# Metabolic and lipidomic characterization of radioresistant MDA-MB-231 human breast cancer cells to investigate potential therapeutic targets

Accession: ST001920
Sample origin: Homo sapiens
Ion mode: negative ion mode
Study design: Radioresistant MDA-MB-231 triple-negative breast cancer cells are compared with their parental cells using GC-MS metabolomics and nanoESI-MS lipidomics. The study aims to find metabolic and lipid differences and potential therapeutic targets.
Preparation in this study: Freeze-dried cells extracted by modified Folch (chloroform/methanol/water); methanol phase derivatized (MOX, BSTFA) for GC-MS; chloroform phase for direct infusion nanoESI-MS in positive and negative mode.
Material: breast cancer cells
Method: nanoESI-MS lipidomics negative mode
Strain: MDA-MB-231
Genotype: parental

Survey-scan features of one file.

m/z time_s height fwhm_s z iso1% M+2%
820.5 22 2.1e3 5 - - -
509.1 22 5.8e3 5 - - -
719.6 22 3.6e3 2 - - -
550.4 22 3.2e3 2 - - -
638.0 22 2.3e3 8 - - -
602.0 22 2.1e3 1 - - -
748.7 22 4.2e3 2 - - -
615.6 22 4.1e3 2 - - -
617.1 22 2.9e3 8 - - -
624.1 22 2.8e3 4 - - -
548.6 22 2.3e3 12 - - -
1060.6 22 2.1e3 6 - - -
807.9 23 5.5e3 16 - - -
836.4 23 3.9e3 3 - - -
569.1 23 2.7e3 9 - - -
608.0 23 5.4e3 6 - - -
538.2 23 5.0e3 8 - - -
607.3 23 3.7e3 3 - - -
568.4 23 3.7e3 1 - - -
812.5 23 2.3e3 4 - - -
635.0 23 2.2e3 4 - - -
566.9 23 3.8e3 2 - - -
558.2 23 3.7e3 10 - - -
598.1 23 3.0e3 12 1 62 -
579.4 23 2.9e3 6 - - -
533.8 23 2.6e3 5 - - -
558.4 23 4.3e3 3 - - -
583.7 23 4.0e3 2 - - -
632.4 23 3.4e3 6 - - -
641.0 23 2.7e3 8 - - -
811.5 23 2.6e3 4 - - -
606.0 23 2.4e3 9 - - -
637.2 23 2.2e3 6 - - -
1068.5 23 2.2e3 8 - - -
986.7 23 2.1e3 1 - - -
886.7 23 4.9e3 7 - - -
805.5 23 4.3e3 2 - - -
790.6 23 3.8e3 5 - - -
510.6 23 2.9e3 1 - - -
722.6 23 2.5e3 9 - - -
764.5 23 2.1e3 3 - - -
1060.8 23 2.1e3 8 - - -
807.6 23 5.5e3 10 - - -
556.8 23 4.5e3 5 - - -
577.7 23 4.0e3 5 - - -
599.9 23 3.2e3 5 - - -
581.3 23 3.1e3 7 - - -
1065.8 23 2.9e3 3 - - -
626.3 23 2.2e3 7 - - -
809.1 23 3.5e3 3 - - -
1040.7 23 2.9e3 4 - - -
816.5 23 2.2e3 6 - - -
508.5 23 3.1e3 2 - - -
750.7 23 2.5e3 3 - - -
633.2 23 2.5e3 5 - - -
593.2 24 3.8e3 11 - - -
540.0 24 3.1e3 11 - - -
810.5 24 3.0e3 8 1 73 -
836.8 24 2.6e3 1 - - -
817.4 24 2.2e3 4 - - -
759.8 24 5.7e3 1 - - -
578.1 24 5.2e3 5 - - -
804.5 24 2.3e3 8 - - -
757.4 24 2.2e3 2 - - -
789.7 24 4.5e3 2 - - -
861.6 24 3.5e3 5 - - -
1068.2 24 2.4e3 15 1 64 -
560.8 24 5.7e3 4 - - -
589.7 24 3.3e3 5 - - -
832.0 24 2.9e3 9 - - -
549.3 24 2.7e3 17 - - -
548.9 24 2.6e3 10 - - -
617.3 24 2.4e3 2 - - -
792.5 24 2.2e3 7 - - -
1067.8 24 2.1e3 1 - - -
612.1 24 5.5e3 19 - - -
836.6 24 3.8e3 7 - - -
622.4 24 2.3e3 6 - - -
607.0 24 4.8e3 10 - - -
534.5 24 4.7e3 2 - - -
809.6 24 3.2e3 7 - - -
589.3 24 3.9e3 3 - - -
619.0 24 2.6e3 5 - - -
577.1 24 2.6e3 10 - - -
612.1 24 5.0e3 11 - - -
761.4 24 4.9e3 7 1 47 -
618.0 24 3.0e3 6 - - -
590.9 24 2.7e3 2 - - -
776.8 24 2.3e3 3 - - -
806.0 24 2.2e3 2 - - -
747.5 25 5.8e3 4 1 48 -
886.6 25 5.0e3 5 - - -
809.3 25 4.1e3 22 - - -
759.1 25 3.9e3 6 - - -
784.6 25 2.9e3 4 - - -
512.1 25 2.7e3 6 - - -
580.8 25 2.4e3 4 - - -
626.0 25 2.4e3 10 - - -
1089.3 25 2.2e3 2 - - -
634.2 25 3.1e3 6 - - -
533.1 25 3.0e3 5 - - -
630.7 25 2.9e3 14 - - -
631.7 25 2.5e3 1 - - -
600.7 25 2.2e3 6 - - -
552.2 25 3.7e3 8 - - -
889.6 25 3.2e3 9 - - -
831.6 25 3.2e3 7 - - -
774.6 25 2.8e3 7 - - -
889.4 25 2.8e3 5 - - -
630.3 25 2.2e3 6 - - -
745.6 25 2.2e3 14 - - -
748.6 25 4.4e3 5 - - -
556.4 25 2.6e3 4 - - -
834.0 25 2.5e3 5 - - -
721.6 25 2.4e3 4 - - -
640.6 25 2.2e3 7 - - -
614.5 25 2.2e3 2 - - -
580.2 25 4.5e3 6 1 61 -
784.5 25 3.7e3 4 - - -
885.1 25 3.6e3 1 - - -
818.6 25 3.2e3 1 - - -
809.0 25 3.2e3 2 - - -
567.8 25 3.2e3 2 - - -
579.1 25 3.1e3 4 - - -
819.5 25 3.0e3 5 - - -
618.5 25 2.6e3 5 - - -
764.5 25 2.1e3 4 - - -
831.2 25 2.1e3 3 - - -
613.0 25 4.2e3 7 - - -
606.5 25 3.7e3 9 - - -
1014.6 25 2.7e3 2 - - -
718.3 25 2.5e3 1 - - -
1068.6 25 2.3e3 3 - - -
1063.4 25 2.1e3 3 - - -
863.6 25 5.3e3 3 1 59 -
582.9 25 5.3e3 1 - - -
539.2 25 5.2e3 7 - - -
835.6 25 5.0e3 6 - - -
883.5 25 2.7e3 8 - - -
746.5 25 2.2e3 8 - - -
583.7 25 4.7e3 4 - - -
587.9 25 4.7e3 8 - - -
759.6 25 4.5e3 2 - - -
558.3 25 4.1e3 3 - - -
614.2 25 3.7e3 4 - - -
758.7 25 3.5e3 4 - - -
775.6 25 3.4e3 4 - - -
749.6 25 2.6e3 9 - - -
716.6 25 2.5e3 5 - - -
1039.2 25 2.3e3 1 - - -
838.5 25 2.2e3 6 - - -
635.9 25 2.2e3 15 - - -
590.1 26 4.1e3 7 - - -
618.1 26 3.9e3 7 - - -
810.2 26 3.1e3 5 - - -
538.8 26 4.5e3 3 - - -
789.7 26 4.4e3 4 - - -
615.6 26 3.7e3 2 - - -
805.4 26 3.1e3 1 - - -
569.2 26 3.0e3 10 - - -
640.1 26 2.7e3 4 - - -
648.3 26 2.2e3 8 - - -
886.8 26 4.5e3 1 - - -
761.7 26 3.7e3 3 - - -
484.2 26 2.5e3 9 - - -
507.2 26 2.4e3 8 - - -
888.6 26 4.7e3 9 - - -
592.1 26 4.7e3 6 - - -
599.9 26 3.2e3 7 - - -
1067.6 26 2.5e3 4 - - -
616.0 26 5.2e3 7 - - -
624.1 26 2.8e3 6 - - -
619.5 26 2.3e3 1 - - -
818.9 26 2.3e3 2 - - -
595.1 26 5.5e3 13 - - -
805.9 26 2.6e3 2 - - -
512.1 26 2.6e3 10 - - -
732.3 26 2.1e3 2 - - -
539.1 26 5.7e3 9 - - -
593.4 26 4.0e3 4 - - -
719.7 26 3.3e3 3 - - -
626.1 26 2.7e3 7 - - -
890.6 26 2.2e3 4 - - -
639.7 27 3.3e3 4 - - -
808.8 27 3.3e3 2 - - -
804.6 27 2.9e3 7 - - -
844.5 27 2.5e3 9 - - -
723.6 27 2.3e3 3 - - -
834.1 27 2.1e3 1 - - -
538.1 27 5.4e3 13 - - -
511.1 27 4.9e3 11 - - -
595.5 27 4.4e3 2 - - -
576.1 27 4.2e3 6 - - -
775.6 27 3.1e3 4 - - -
746.6 27 2.6e3 7 - - -
599.1 27 2.4e3 9 - - -
834.9 27 2.2e3 3 - - -
1065.5 27 2.1e3 2 - - -
566.7 27 5.4e3 5 - - -
568.2 27 5.1e3 5 - - -
640.1 27 4.1e3 6 - - -
534.1 27 3.2e3 5 - - -
784.7 27 3.1e3 2 - - -
632.6 27 2.8e3 1 - - -
550.2 27 3.7e3 8 - - -
748.8 27 3.6e3 1 - - -
595.7 27 3.4e3 3 - - -
805.6 27 3.3e3 8 - - -
549.3 27 2.8e3 3 - - -
1038.2 27 2.5e3 6 1 73 -
624.2 27 2.4e3 8 - - -
861.9 27 2.3e3 1 - - -
819.3 27 2.2e3 5 - - -
583.0 27 5.8e3 19 - - -
835.5 27 4.7e3 3 - - -
790.4 27 4.0e3 6 - - -
1066.6 27 3.0e3 10 - - -
634.2 27 2.8e3 8 - - -
1038.8 27 2.5e3 16 - - -
889.8 27 2.5e3 3 - - -
551.2 27 3.4e3 12 - - -
540.2 27 2.9e3 13 - - -
759.1 27 3.3e3 3 - - -
837.6 27 2.3e3 7 - - -
887.6 28 5.7e3 3 - - -
596.2 28 5.0e3 7 - - -
550.9 28 2.3e3 1 - - -
863.9 28 5.4e3 2 - - -
583.2 28 5.1e3 1 - - -
1064.7 28 2.3e3 4 - - -
579.6 28 2.2e3 5 - - -
560.2 28 5.2e3 7 - - -
607.6 28 3.6e3 5 - - -
861.7 28 3.5e3 6 - - -
510.3 28 3.2e3 2 - - -
533.7 28 2.1e3 5 - - -
552.2 28 3.9e3 7 - - -
589.7 28 3.6e3 5 - - -
775.6 28 3.1e3 2 - - -
623.4 28 2.1e3 5 - - -
591.3 28 3.2e3 1 - - -
579.2 28 3.1e3 8 - - -
776.6 28 2.9e3 8 - - -
806.4 28 2.2e3 2 - - -
864.7 28 3.2e3 4 - - -
833.6 28 2.9e3 8 - - -
773.7 28 2.4e3 4 - - -
1042.6 28 2.1e3 9 - - -
560.3 28 4.6e3 5 - - -
596.6 28 4.1e3 3 - - -
580.5 28 3.4e3 8 - - -
818.7 28 2.6e3 1 - - -
1012.8 28 2.3e3 2 1 70 -
558.0 28 3.1e3 9 - - -
640.2 28 2.8e3 6 - - -
548.0 28 2.4e3 3 - - -
625.0 28 2.1e3 7 - - -
588.5 29 3.8e3 7 - - -
718.6 29 3.7e3 6 - - -
616.9 29 3.2e3 6 - - -
617.2 29 3.2e3 5 - - -
883.6 29 3.2e3 4 - - -
549.1 29 2.8e3 4 - - -
626.2 29 2.4e3 14 - - -
632.7 29 3.1e3 21 - - -
509.9 29 2.6e3 5 - - -
863.3 29 2.6e3 1 - - -
1038.7 29 2.4e3 14 - - -
637.9 29 2.2e3 2 - - -
538.4 29 5.2e3 7 - - -
748.6 29 4.2e3 4 - - -
508.5 29 3.5e3 6 - - -
1064.9 29 2.7e3 7 - - -
639.4 29 2.5e3 15 - - -
812.5 29 2.3e3 8 - - -
816.5 29 2.3e3 5 - - -
614.7 29 2.3e3 8 - - -
637.1 29 2.2e3 13 - - -
622.1 29 2.1e3 4 - - -
609.1 29 5.7e3 2 - - -
861.6 29 3.3e3 3 - - -
632.7 29 2.7e3 4 - - -
484.2 29 2.3e3 11 - - -
1062.5 29 2.3e3 8 - - -
640.8 29 2.1e3 16 - - -
759.3 29 4.6e3 10 - - -
633.2 29 3.5e3 7 - - -
831.6 29 2.5e3 5 - - -
617.7 29 2.4e3 2 - - -
791.6 29 2.4e3 5 - - -
831.5 29 2.4e3 1 - - -
722.6 29 2.2e3 6 - - -
807.9 29 5.2e3 21 - - -
580.2 29 4.0e3 1 - - -
614.0 29 3.8e3 1 - - -
642.1 29 2.8e3 12 - - -
575.7 29 2.7e3 2 - - -
792.5 29 2.2e3 3 - - -
631.8 29 2.2e3 4 - - -
511.2 29 5.1e3 9 - - -
836.5 29 3.8e3 6 - - -
567.6 29 3.2e3 4 - - -
508.2 29 2.4e3 11 - - -
1042.5 29 2.2e3 6 - - -
609.8 29 4.7e3 2 - - -
556.4 29 3.1e3 3 - - -
604.0 29 2.1e3 1 - - -
532.9 30 2.8e3 2 - - -
1067.4 30 2.6e3 6 - - -
819.6 30 2.4e3 2 - - -
607.8 30 5.0e3 6 - - -
582.3 30 4.9e3 6 - - -
539.5 30 3.6e3 2 - - -
836.5 30 3.4e3 2 1 74 -
632.3 30 3.1e3 7 - - -
834.8 30 2.9e3 4 - - -
774.5 30 2.6e3 5 - - -
507.1 30 2.6e3 6 - - -
832.5 30 2.5e3 9 - - -
883.8 30 2.4e3 3 - - -
716.6 30 2.4e3 8 - - -
862.7 30 2.4e3 8 - - -
568.4 30 4.1e3 1 - - -
591.9 30 3.8e3 3 - - -
762.4 30 3.0e3 13 - - -
1065.8 30 2.4e3 27 - - -
817.4 30 2.2e3 2 - - -
577.8 30 3.7e3 2 - - -
776.6 30 3.2e3 2 - - -
1066.8 30 2.9e3 12 - - -
913.7 30 2.1e3 3 - - -
610.8 30 5.1e3 2 - - -
790.5 30 3.9e3 5 - - -
511.4 30 3.6e3 2 - - -
600.2 30 3.4e3 9 - - -
642.2 30 2.9e3 5 - - -
613.7 30 2.7e3 6 - - -
558.8 30 5.5e3 1 - - -
863.6 30 5.0e3 9 1 75 -
614.0 30 4.0e3 7 - - -
580.2 30 3.7e3 3 - - -
591.1 30 3.2e3 7 - - -
575.8 30 3.1e3 2 - - -
810.7 30 2.9e3 10 - - -
510.4 30 2.8e3 4 - - -
862.6 30 2.5e3 5 - - -
1014.6 30 2.5e3 4 1 64 -
506.8 30 2.3e3 1 - - -
622.5 30 2.3e3 17 - - -
718.6 30 3.9e3 4 - - -
833.6 30 3.0e3 3 - - -
628.1 30 2.4e3 12 - - -
804.5 30 2.3e3 5 - - -
1036.5 30 2.2e3 8 - - -
616.1 31 5.2e3 6 - - -
589.9 31 4.5e3 4 - - -
580.5 31 4.2e3 4 - - -
593.1 31 3.6e3 12 - - -
631.0 31 3.3e3 9 - - -
597.3 31 3.0e3 9 - - -
578.1 31 5.3e3 5 1 58 -
560.1 31 4.3e3 8 - - -
787.6 31 4.3e3 1 - - -
550.2 31 3.6e3 10 - - -
719.5 31 3.2e3 2 - - -
864.5 31 3.1e3 2 - - -
837.6 31 2.9e3 3 - - -
1068.3 31 2.8e3 3 - - -
620.2 31 2.4e3 9 - - -
844.5 31 2.3e3 5 1 76 -
568.2 31 5.8e3 4 1 51 -
589.0 31 4.1e3 10 - - -
557.2 31 3.9e3 6 - - -
809.9 31 3.6e3 17 - - -
790.7 31 3.0e3 2 - - -
598.1 31 2.5e3 12 - - -
721.6 31 2.4e3 11 - - -
791.4 31 2.3e3 6 - - -
608.5 31 5.4e3 1 - - -
818.4 31 4.5e3 16 - - -
613.3 31 3.5e3 4 - - -
616.6 31 2.9e3 2 - - -
557.6 31 2.7e3 1 - - -
883.6 31 2.5e3 4 1 54 -
617.6 31 2.4e3 5 - - -
539.1 31 5.3e3 5 - - -
576.1 31 4.5e3 6 - - -
615.2 31 4.1e3 4 - - -
597.2 31 3.2e3 11 - - -
618.1 31 3.2e3 7 - - -
632.9 31 3.1e3 10 - - -
1040.7 31 3.5e3 1 - - -
508.5 31 3.3e3 2 - - -
617.2 31 2.7e3 2 - - -
641.9 31 2.5e3 6 - - -
638.1 31 2.3e3 11 - - -
612.5 31 5.6e3 6 - - -
534.3 31 3.6e3 4 - - -
757.8 31 3.5e3 7 - - -
790.1 31 2.9e3 2 - - -
